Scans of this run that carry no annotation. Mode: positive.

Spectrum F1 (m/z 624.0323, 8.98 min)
125.9897;14,
267.9427;15,
269.9346;11,
289.9390;16,
331.9521;26,
333.9464;14,
351.9620;21,
353.9535;11,
373.9720;12,
393.9706;50,
395.9707;11,
413.9767;29,
415.9716;31,
455.9841;42,
457.9828;15,
475.9922;44,
477.9902;65,
540.0070;128,
541.0093;17,
558.0152;49,
622.0293;999,
624.0328;32

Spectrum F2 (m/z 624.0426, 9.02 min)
125.9934;12,
287.9465;11,
289.9482;11,
290.9290;11,
331.9572;23,
351.9627;21,
353.9577;10,
373.9692;10,
393.9739;31,
413.9815;16,
415.9768;24,
455.9949;23,
457.9878;16,
476.0006;18,
477.0055;11,
477.9953;68,
540.0128;125,
541.0165;19,
558.0226;39,
559.0295;14,
622.0381;999,
624.0416;37

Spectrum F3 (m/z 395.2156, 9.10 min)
98.9709;277,
116.9706;316,
126.9644;320,
140.9819;306,
142.9973;254,
145.0131;320,
155.0313;274,
156.9795;256,
157.0134;235,
158.9929;725,
169.0011;283,
169.0289;283,
170.9915;999,
172.9872;228,
173.0073;715,
174.9861;935,
176.9826;437,
181.0476;389,
184.0706;926,
184.9824;777,
185.0088;299,
187.0228;235,
189.0011;386,
190.9980;238,
191.0191;366,
195.0643;341,
198.9977;633,
199.0180;364,
200.9927;238,
207.0687;231,
243.0863;240,
264.2654;837,
265.2675;261,
313.1631;532,
331.1743;331,
349.1802;297

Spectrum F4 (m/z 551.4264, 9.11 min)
119.0812;999,
120.0858;581,
133.0597;744,
137.0570;418,
139.1031;372,
161.1271;470,
162.9464;444,
164.9776;385,
177.0822;457,
234.7319;411,
234.9698;372,
257.2410;411,
271.1176;405,
272.1529;418,
276.2212;516,
276.7202;503,
277.9782;379,
292.8744;411,
294.1072;411,
295.1907;888,
295.7389;464,
296.1938;438,
308.9904;379,
313.1970;673,
314.2120;751,
321.2342;372,
337.2110;424,
411.2883;405,
418.8085;450,
419.1765;659,
426.3300;842,
426.8311;405,
432.6671;444,
445.2106;385,
506.3437;392,
507.3699;424

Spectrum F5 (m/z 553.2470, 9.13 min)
135.1091;77,
137.0919;106,
147.1331;75,
151.1433;77,
176.1100;78,
211.1389;79,
239.2365;101,
257.2389;82,
258.2505;80,
267.1619;85,
280.1366;73,
290.1389;78,
290.9386;78,
295.1875;99,
301.2199;78,
319.2244;80,
341.3007;103,
341.3631;77,
345.2451;84,
347.0091;87,
353.1533;84,
396.0487;78,
410.0838;88,
416.9150;88,
417.3494;84,
419.1761;155,
419.2521;79,
426.3148;124,
426.8189;80,
427.8018;92,
430.8209;78,
436.7951;83,
475.6656;82,
509.2970;82,
551.3763;97,
553.2473;999

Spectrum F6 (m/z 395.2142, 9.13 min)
114.0876;117,
116.9705;155,
124.9973;112,
126.9644;110,
128.9796;108,
140.9825;145,
143.0013;173,
144.9806;108,
145.0130;156,
158.9711;112,
158.9932;136,
162.9870;134,
167.0111;120,
167.0350;149,
170.9915;183,
172.9879;115,
173.0097;174,
174.9836;294,
176.9828;155,
181.0196;112,
181.0471;131,
183.0506;152,
184.0698;999,
184.9816;400,
185.0040;275,
187.0009;117,
187.0200;131,
198.9971;163,
199.0225;178,
205.0143;120,
207.0585;108,
213.0388;151,
236.2337;115,
264.2652;359,
265.2651;122,
295.1856;104

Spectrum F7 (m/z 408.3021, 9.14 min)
108.0374;54,
113.9611;37,
124.9978;213,
136.0696;131,
137.0754;52,
150.0860;58,
151.0674;35,
151.0901;35,
152.0708;35,
152.9718;37,
164.0998;138,
166.0601;56,
178.1162;184,
178.1682;38,
179.1235;52,
184.0698;999,
184.1120;41,
185.0742;43,
192.1330;125,
206.1086;51,
206.1493;126,
207.1172;46,
219.1301;42,
221.1696;111,
243.9978;37,
248.1581;67,
250.1744;569,
250.2208;61,
251.1774;195,
264.2639;715,
265.2661;205,
266.1671;145,
266.2761;65,
267.1752;57,
291.7017;42,
321.2042;48

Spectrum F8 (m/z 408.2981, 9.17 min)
98.9817;47,
107.0484;31,
108.0365;68,
109.1045;29,
115.9548;31,
122.0506;75,
124.9964;122,
128.8352;31,
136.0678;101,
137.0783;50,
150.0839;64,
151.0883;40,
164.0992;268,
165.1083;39,
165.9040;29,
166.0579;53,
178.1136;252,
179.1198;53,
184.0677;999,
185.0701;42,
192.1296;138,
193.1287;40,
206.1462;169,
220.1624;55,
221.1687;168,
222.1714;46,
226.0617;31,
248.1526;104,
250.1709;773,
251.1728;143,
252.1782;36,
264.2610;388,
265.2658;89,
266.1668;230,
297.1134;35,
364.1870;30

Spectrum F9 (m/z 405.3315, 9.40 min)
45.9567;42,
98.9828;39,
100.0527;38,
104.1013;29,
105.0676;38,
109.1048;32,
119.9620;32,
121.1056;34,
124.9974;262,
147.1081;31,
151.9451;49,
161.0430;30,
164.1481;45,
167.0745;37,
184.0718;999,
185.0748;80,
186.0742;38,
192.1962;32,
195.0507;38,
225.0901;36,
227.9292;34,
234.9662;48,
240.0792;33,
261.0688;30,
263.8706;30,
264.2675;552,
265.2684;145,
269.1537;29,
285.7805;39,
288.9311;32,
297.9374;37,
329.1128;32,
337.2073;29,
340.2219;33,
342.2010;32,
369.3875;30

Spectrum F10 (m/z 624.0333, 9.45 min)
269.9373;12,
289.9405;11,
311.9435;15,
331.9511;12,
351.9564;16,
353.9566;16,
393.9682;38,
413.9756;16,
415.9710;29,
455.9852;35,
457.9798;10,
475.9942;30,
477.9882;66,
478.9863;12,
540.0046;120,
541.0050;22,
558.0154;32,
621.3103;16,
622.0291;999,
624.0338;28

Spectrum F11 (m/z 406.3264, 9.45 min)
96.0786;28,
98.9840;103,
104.1022;46,
108.0755;30,
109.0992;31,
121.1058;33,
125.0009;119,
135.1201;33,
157.8281;30,
162.1856;31,
166.0564;31,
173.2015;31,
183.8779;32,
184.0450;30,
184.0720;999,
184.1421;30,
185.0798;51,
185.2146;32,
187.0289;33,
188.9968;30,
193.9256;34,
194.8180;32,
208.0221;34,
213.0435;36,
221.1740;29,
262.2482;35,
264.2672;589,
265.1615;39,
265.2703;127,
266.2726;45,
299.1298;31,
325.1604;32,
327.2409;29,
341.2390;35,
360.3231;71,
406.3302;34

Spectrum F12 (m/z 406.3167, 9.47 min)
94.0622;26,
98.9805;40,
104.1049;31,
111.1084;24,
124.9953;82,
125.9984;26,
142.9995;30,
146.0598;29,
149.0150;30,
166.0542;25,
172.7888;28,
174.9826;25,
179.0103;26,
184.0672;999,
185.0041;23,
185.0713;97,
186.0737;32,
186.1695;25,
199.0216;30,
199.8694;25,
218.1833;31,
223.1261;25,
228.9356;24,
236.8223;23,
239.0484;23,
263.0957;27,
264.2592;697,
264.2970;43,
265.2651;129,
291.9181;25,
310.9524;26,
333.2387;27,
360.3088;76,
361.3173;35,
368.3773;44,
406.3189;66

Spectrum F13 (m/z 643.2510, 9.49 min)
121.0182;50,
129.0625;43,
137.0500;42,
166.0356;52,
167.0155;48,
175.1002;50,
184.0592;164,
184.0954;50,
214.0380;52,
221.1571;41,
227.0548;41,
228.0353;45,
250.0683;41,
259.1902;45,
277.1263;49,
297.1682;45,
305.1920;49,
318.0941;55,
323.2018;50,
339.1642;51,
343.2950;41,
375.9842;45,
402.7221;43,
427.2953;44,
433.7913;49,
434.1267;45,
446.7157;47,
458.0166;59,
476.1229;41,
507.3666;41,
545.3393;41,
609.1035;52,
625.3952;52,
627.3851;46,
637.4125;44,
643.2496;999

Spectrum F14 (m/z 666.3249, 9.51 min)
93.0668;92,
109.0939;80,
148.1110;89,
157.0749;81,
163.1438;100,
176.9806;100,
184.0588;494,
198.1771;89,
201.9756;84,
204.0715;96,
247.1848;82,
264.0902;80,
264.1128;102,
271.1291;106,
283.1079;91,
313.2557;118,
316.0977;93,
327.1519;95,
338.1327;84,
403.2808;81,
428.1174;86,
432.1617;81,
433.1178;202,
437.7998;89,
477.9675;88,
506.3195;86,
524.3139;100,
530.1561;102,
538.0113;82,
550.3781;88,
565.2099;210,
621.2679;999,
621.9897;296,
622.2733;615,
622.9896;112,
623.2761;81

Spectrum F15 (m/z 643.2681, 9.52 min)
54.9916;61,
96.0381;65,
109.0597;60,
124.9955;56,
139.0018;59,
175.0157;58,
182.0834;72,
186.0070;62,
188.0731;63,
193.0755;65,
204.0703;68,
212.0915;78,
214.0633;65,
216.0700;104,
217.9881;74,
222.1488;57,
259.0088;68,
264.2506;61,
274.0826;60,
282.2737;61,
286.1812;61,
295.1804;61,
298.2605;60,
327.0820;77,
327.2114;71,
336.8897;65,
344.1708;56,
412.2876;56,
486.1692;82,
520.5848;65,
571.5269;84,
582.7584;60,
588.4586;67,
603.3699;63,
622.2999;95,
643.2688;999

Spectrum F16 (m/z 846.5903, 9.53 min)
105.1144;69,
109.0963;50,
121.0928;89,
124.9985;66,
137.1284;82,
161.0705;53,
161.1008;61,
180.1786;80,
184.0648;875,
185.0674;118,
197.2213;49,
209.1517;54,
265.2413;71,
299.9519;54,
305.3048;51,
339.1848;51,
339.2761;57,
340.2846;76,
341.2931;60,
352.2722;70,
353.2812;53,
397.3534;132,
415.2757;61,
499.1714;55,
519.4154;50,
580.1174;53,
633.3769;54,
659.5799;145,
660.5723;50,
661.5866;999,
661.6605;74,
662.5922;333,
662.6710;75,
663.2568;50,
663.5954;202,
713.6656;51

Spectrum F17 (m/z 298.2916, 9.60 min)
100.0705;50,
102.0854;46,
115.9572;48,
116.0978;100,
117.9486;87,
130.1109;68,
131.0354;52,
139.0643;61,
142.0665;53,
152.8544;54,
156.8790;99,
165.9700;45,
172.9667;58,
176.9552;55,
181.8540;60,
181.9451;45,
183.1107;46,
185.0524;51,
192.8548;61,
195.8594;45,
201.1725;49,
202.1774;47,
208.8797;50,
213.8851;80,
214.2050;61,
215.8745;51,
217.8650;82,
227.8025;80,
233.8860;103,
234.8830;61,
238.0865;54,
248.2154;51,
253.0964;49,
256.2336;46,
269.1681;62,
298.2914;999

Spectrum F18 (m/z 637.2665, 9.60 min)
97.0243;45,
123.1086;45,
125.0882;45,
140.0645;44,
147.1047;98,
182.0336;43,
184.0596;134,
184.0938;47,
189.1510;67,
197.0314;41,
239.0356;100,
264.2516;63,
265.2558;55,
274.1577;51,
295.0914;56,
337.0035;411,
338.0123;66,
343.1976;47,
379.1768;42,
393.0627;276,
395.1572;45,
418.8427;57,
422.1810;43,
428.4448;43,
430.6942;43,
452.2054;55,
469.0894;59,
512.6126;41,
525.1487;460,
526.1577;95,
527.1578;42,
581.2099;999,
582.2109;342,
583.2151;134,
584.2128;47,
637.2684;482

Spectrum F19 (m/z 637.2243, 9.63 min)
147.0964;88,
148.0999;16,
161.1127;27,
162.9928;14,
174.9917;24,
181.0061;10,
184.0459;13,
189.1383;22,
227.0145;14,
239.0165;47,
260.9563;17,
264.2519;12,
283.0704;17,
295.0708;25,
296.0754;11,
336.9804;387,
337.9840;39,
351.1255;18,
393.0350;477,
394.0399;62,
395.0415;13,
413.0029;14,
449.0828;21,
469.0529;99,
470.0610;14,
525.1125;361,
526.1147;147,
527.1224;20,
581.1689;999,
581.2440;34,
582.1717;331,
582.2592;11,
583.1711;63,
584.1661;12,
637.2234;394

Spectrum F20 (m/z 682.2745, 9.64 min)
152.0095;88,
152.1247;60,
159.0606;59,
163.1182;66,
184.0476;73,
239.0189;79,
240.0173;131,
252.0997;65,
286.1079;71,
310.2281;64,
336.9787;227,
337.0378;112,
337.9841;211,
378.1527;62,
392.1288;63,
393.0385;287,
394.0364;145,
395.0472;98,
418.2607;64,
482.1884;59,
517.2455;66,
525.1127;129,
526.1136;454,
526.1861;63,
527.1143;255,
528.1144;84,
541.4406;66,
581.1691;567,
582.1693;999,
583.1758;610,
584.1763;143,
637.2220;432,
638.2277;802,
639.2277;417,
640.2270;104,
647.2052;59

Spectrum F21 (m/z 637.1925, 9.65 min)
147.0900;73,
148.0936;11,
162.9849;12,
189.1293;14,
227.0056;15,
239.0026;60,
260.9446;14,
295.0550;25,
336.9630;372,
337.9652;42,
393.0155;385,
394.0174;65,
469.0323;74,
470.0362;14,
525.0856;361,
526.0880;92,
527.0915;15,
581.1386;999,
582.1413;273,
583.1428;56,
637.1905;300

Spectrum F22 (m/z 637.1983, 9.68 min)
147.0905;93,
148.0944;13,
162.9864;18,
174.9840;12,
189.1305;12,
227.0063;12,
239.0045;60,
260.9460;12,
283.0582;11,
295.0576;25,
336.9655;408,
337.9682;42,
393.0182;422,
394.0217;57,
395.0229;10,
449.0704;13,
469.0361;81,
470.0385;20,
525.0891;402,
526.0925;86,
527.0938;22,
581.1429;999,
582.1451;303,
583.1473;46,
637.1957;268

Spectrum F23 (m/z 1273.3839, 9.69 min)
184.0437;11,
189.1253;12,
255.1012;12,
336.9590;11,
393.0152;14,
525.0859;65,
526.0932;17,
527.1000;10,
580.2617;13,
581.1420;382,
582.1442;122,
583.1446;30,
637.0844;18,
637.1942;999,
638.1969;326,
639.1998;74,
640.1993;16,
659.1685;24,
1273.3706;11

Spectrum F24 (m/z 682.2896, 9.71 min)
95.0755;98,
109.0914;100,
148.1119;123,
149.1030;96,
159.9637;101,
177.1133;123,
184.0516;207,
186.0562;100,
195.0860;126,
274.1544;115,
279.0868;101,
295.0712;144,
316.2575;100,
336.9833;317,
337.9906;143,
338.9814;100,
349.1908;106,
370.7486;113,
393.0452;355,
394.0466;207,
470.0629;199,
493.3620;231,
509.1312;118,
510.1330;105,
525.1195;408,
526.1282;221,
581.1795;709,
582.1834;999,
582.6788;101,
583.1835;211,
637.2420;380,
638.2413;856,
638.3195;101,
639.2452;441,
641.4214;111,
643.2216;196

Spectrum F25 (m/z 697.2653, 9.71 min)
119.0760;22,
121.0908;32,
144.0543;26,
147.0961;42,
152.0984;36,
165.1105;24,
184.0513;41,
185.0624;23,
194.1044;24,
239.0206;22,
320.1151;22,
329.8001;25,
336.9832;38,
349.8262;29,
376.1841;26,
389.3044;23,
393.0438;34,
436.2727;24,
440.2293;22,
478.9347;27,
525.1250;83,
526.1238;64,
553.9043;22,
566.2997;23,
581.1814;209,
582.1846;142,
583.1857;39,
600.8543;24,
614.6581;26,
637.2368;144,
638.2363;65,
659.2155;999,
660.2155;265,
677.2190;29,
678.3397;25,
683.3083;22

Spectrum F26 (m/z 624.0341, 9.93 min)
125.9911;18,
289.9417;18,
290.9279;13,
291.9393;12,
331.9531;18,
333.9516;12,
351.9601;29,
353.9555;12,
393.9689;36,
413.9760;29,
415.9712;28,
455.9884;33,
457.9799;16,
475.9931;31,
477.9901;67,
540.0056;134,
541.0083;18,
558.0137;47,
559.0219;11,
622.0286;999,
624.0312;27

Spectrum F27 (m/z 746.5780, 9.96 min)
104.1088;84,
115.0432;82,
161.0939;53,
167.0416;58,
179.1006;56,
184.0722;999,
185.0793;107,
204.0901;56,
205.9688;54,
247.2380;52,
248.0545;58,
253.2535;60,
257.2359;56,
258.1247;54,
265.2462;57,
268.2642;61,
270.1402;63,
283.1695;78,
302.1320;55,
303.3183;55,
308.3074;78,
309.2863;56,
319.0795;55,
337.3323;85,
352.2434;61,
367.2026;55,
396.3270;53,
406.1779;56,
493.3438;61,
544.5110;55,
578.5257;60,
603.5272;68,
604.5736;62,
605.5474;465,
606.5510;80,
607.5750;89

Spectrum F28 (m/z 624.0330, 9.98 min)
269.9339;12,
289.9416;12,
290.9278;12,
309.9473;11,
331.9513;20,
351.9579;20,
353.9536;11,
391.9728;14,
393.9691;36,
395.9616;12,
413.9757;22,
415.9701;22,
455.9866;34,
457.9819;12,
475.9920;36,
477.9876;56,
540.0051;135,
541.0081;23,
558.0149;48,
622.0287;999,
624.0303;36

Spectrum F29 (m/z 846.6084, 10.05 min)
96.0911;55,
107.0845;59,
110.1025;48,
129.1255;51,
135.1129;62,
140.9426;46,
151.1399;49,
155.0193;58,
163.1089;49,
179.1754;52,
184.0704;907,
185.0751;70,
204.0828;94,
247.2377;97,
265.2477;124,
291.1963;48,
339.2803;97,
341.3029;45,
352.2822;108,
397.3611;94,
398.3587;97,
482.9857;48,
502.0156;46,
502.1536;47,
593.5604;50,
605.5449;50,
606.5417;96,
641.8084;46,
659.5866;173,
661.6025;999,
661.7371;82,
662.6045;383,
662.7012;73,
663.6024;224,
664.6070;55,
692.5953;47

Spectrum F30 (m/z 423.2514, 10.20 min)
98.9729;219,
116.9826;422,
126.9692;474,
140.9878;203,
145.0169;186,
152.9976;219,
153.0167;184,
154.9950;246,
158.9951;652,
160.9892;249,
167.0142;243,
167.0352;222,
167.0757;219,
169.0118;188,
170.9949;378,
173.0116;999,
174.9899;402,
176.9872;181,
177.0038;202,
179.0045;222,
181.0543;274,
184.9852;750,
185.0099;336,
186.9810;243,
187.0248;507,
189.0058;504,
191.0217;229,
198.9987;334,
199.0276;290,
203.0200;217,
213.0446;227,
215.0598;189,
341.2014;520,
343.1922;302,
359.2069;307,
361.2048;188

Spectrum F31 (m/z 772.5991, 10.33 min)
109.0984;74,
112.1167;60,
121.0938;65,
124.9898;66,
140.0616;58,
155.0047;65,
163.1420;78,
172.0555;59,
184.0668;999,
185.0705;83,
191.1321;57,
208.0279;62,
265.2607;61,
266.2426;61,
267.2587;64,
268.2508;66,
280.2323;57,
329.2271;64,
333.1339;62,
339.2777;208,
341.2943;118,
402.2979;67,
415.0521;75,
420.1541;58,
432.3053;57,
434.4240;59,
447.4383;77,
496.3325;59,
591.5665;134,
610.2249;58,
632.6216;121,
633.5620;128,
634.5652;76,
742.3990;58,
770.5867;168,
772.5923;74

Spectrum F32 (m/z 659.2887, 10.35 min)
57.9500;51,
107.9591;44,
124.9988;60,
126.0455;46,
144.0562;59,
154.9971;62,
165.1052;80,
184.0661;175,
185.0680;86,
204.0797;150,
221.0874;55,
264.2558;68,
274.0770;67,
274.9522;48,
301.1240;50,
311.9858;47,
317.0870;53,
327.2110;43,
342.3189;49,
347.4278;52,
379.2553;62,
383.1285;64,
387.1778;47,
392.2713;44,
396.1746;49,
421.2600;61,
421.5007;43,
426.4081;51,
433.2490;49,
440.7452;59,
443.2484;52,
447.3255;46,
489.6992;48,
643.7233;48,
653.9918;47,
659.2928;999

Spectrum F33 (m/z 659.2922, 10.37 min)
91.0468;34,
116.0765;35,
121.0172;32,
152.0734;49,
163.0452;32,
165.1204;32,
184.0640;107,
186.0684;33,
194.1412;37,
199.9982;32,
204.0711;41,
205.9939;32,
220.1572;37,
221.0488;32,
224.8836;32,
225.0983;36,
241.7380;41,
259.9315;36,
264.2546;52,
270.1180;35,
274.0766;47,
300.3001;34,
307.0199;35,
309.0014;35,
316.2704;33,
341.3227;33,
343.1650;33,
343.2424;37,
358.8652;42,
381.2865;36,
382.1833;37,
421.2638;35,
505.6982;33,
520.3302;32,
540.2042;34,
659.2907;999

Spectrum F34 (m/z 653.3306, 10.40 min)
104.1072;87,
123.0402;86,
130.0862;67,
149.0332;72,
154.9959;71,
159.0800;71,
161.0330;192,
165.0250;71,
184.0699;331,
185.0732;86,
245.2219;71,
261.0490;87,
262.2548;79,
270.8647;72,
283.2719;78,
285.6892;68,
297.1279;67,
301.1328;67,
311.1358;79,
311.2054;69,
337.1884;89,
339.2209;129,
346.0463;69,
365.1544;71,
367.1971;231,
368.3029;76,
400.7896;69,
404.7310;67,
447.1703;98,
454.1805;71,
563.9331;114,
594.9175;89,
597.2736;128,
639.3387;99,
651.4433;69,
653.3333;999

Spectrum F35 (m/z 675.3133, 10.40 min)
130.0544;47,
133.9621;40,
147.1102;42,
184.0715;77,
205.1584;35,
228.1208;42,
235.1028;37,
254.1103;40,
264.2635;39,
271.1363;34,
276.0914;39,
277.2056;34,
280.2954;34,
281.2380;37,
300.1232;43,
309.1643;34,
328.1787;38,
337.1972;43,
338.0321;36,
340.3018;35,
368.2148;34,
374.2201;35,
379.1584;37,
402.8976;37,
407.1921;39,
408.2026;37,
426.7290;38,
435.2797;36,
449.1364;38,
490.7797;34,
495.3791;38,
505.3346;35,
559.4293;34,
619.2582;60,
643.2849;42,
675.3122;999

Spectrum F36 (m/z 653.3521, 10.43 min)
126.0566;54,
129.0718;43,
159.1210;46,
161.0442;56,
179.0466;47,
185.0876;59,
185.1463;45,
219.1799;45,
225.0695;52,
237.0702;57,
245.1172;48,
283.1520;62,
305.1532;51,
311.1095;49,
311.1453;51,
323.1877;50,
327.2328;48,
331.1916;45,
335.1792;54,
353.1726;48,
353.1984;76,
358.6534;55,
364.0421;45,
367.2122;108,
368.2211;58,
373.1015;54,
377.1982;55,
385.2282;126,
392.7321;44,
431.0892;47,
447.1671;45,
541.3270;53,
581.3934;54,
597.2894;257,
598.2896;56,
653.3506;999

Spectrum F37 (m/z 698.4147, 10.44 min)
183.0883;72,
184.0760;63,
184.1199;64,
215.1870;63,
219.1799;74,
227.2098;63,
245.2261;68,
252.3149;66,
255.8987;69,
283.1164;67,
297.1399;63,
313.3399;76,
322.2129;72,
326.9904;67,
328.1849;75,
328.3254;69,
339.0956;66,
355.1271;61,
382.0239;63,
426.6638;83,
427.3320;103,
436.3343;74,
439.3375;74,
504.3626;62,
506.4809;72,
507.6940;67,
515.3910;62,
517.0169;61,
559.4272;71,
596.3082;63,
597.2857;68,
653.3497;999,
653.4786;75,
654.3552;371,
655.3379;70,
655.5331;66

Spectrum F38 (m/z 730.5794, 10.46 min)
91.0543;86,
123.1155;104,
124.9996;133,
125.0285;94,
133.0907;115,
142.0272;88,
143.1047;91,
149.1284;91,
155.0128;99,
155.1847;89,
184.0773;304,
197.1504;136,
205.1255;93,
205.1882;93,
279.0644;102,
294.3145;133,
307.3021;180,
307.3661;118,
311.3098;89,
319.2016;94,
332.1875;86,
335.3260;89,
337.2864;138,
339.2915;999,
340.2944;216,
365.2035;96,
365.2655;91,
392.2949;93,
393.3103;102,
426.3293;93,
433.2420;88,
451.3130;89,
488.7263;88,
589.5670;110,
591.5756;162,
622.0375;91

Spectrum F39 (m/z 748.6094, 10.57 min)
98.9870;34,
120.9647;37,
124.9965;33,
125.1365;46,
130.9166;31,
151.1120;32,
151.1467;37,
153.1243;32,
183.8490;37,
184.0704;999,
185.0722;113,
187.9225;34,
207.1295;33,
210.0751;32,
214.1193;35,
223.9565;35,
247.2699;32,
268.2621;32,
269.1843;32,
292.0425;35,
308.2893;61,
339.2850;31,
342.3134;32,
426.8253;36,
483.0790;36,
500.0328;36,
552.1345;37,
605.5428;269,
606.5416;99,
607.5554;77,
608.6046;56,
611.9802;31,
620.2843;34,
664.0341;32,
746.6539;33,
748.6183;92

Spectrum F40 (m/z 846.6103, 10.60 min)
98.0577;42,
121.1011;42,
122.1042;41,
123.1126;51,
133.0976;42,
135.1126;63,
138.0505;97,
163.1441;45,
184.0694;999,
185.0723;76,
207.9927;52,
265.2517;193,
266.2440;63,
280.2905;48,
323.3218;50,
339.2815;60,
340.2875;48,
352.2799;139,
397.3622;88,
434.3321;40,
474.2807;41,
477.3275;40,
605.5422;47,
658.5705;45,
659.5869;86,
660.5947;60,
661.6023;903,
662.6063;557,
662.6973;69,
663.5542;47,
663.6141;180,
681.2709;43,
696.8936;46,
770.4572;44,
785.5270;49,
844.6795;42

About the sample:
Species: Homo sapiens
Acquired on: maXis
Material: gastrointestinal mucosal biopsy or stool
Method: organic extract, maXis
Study: Human dataset
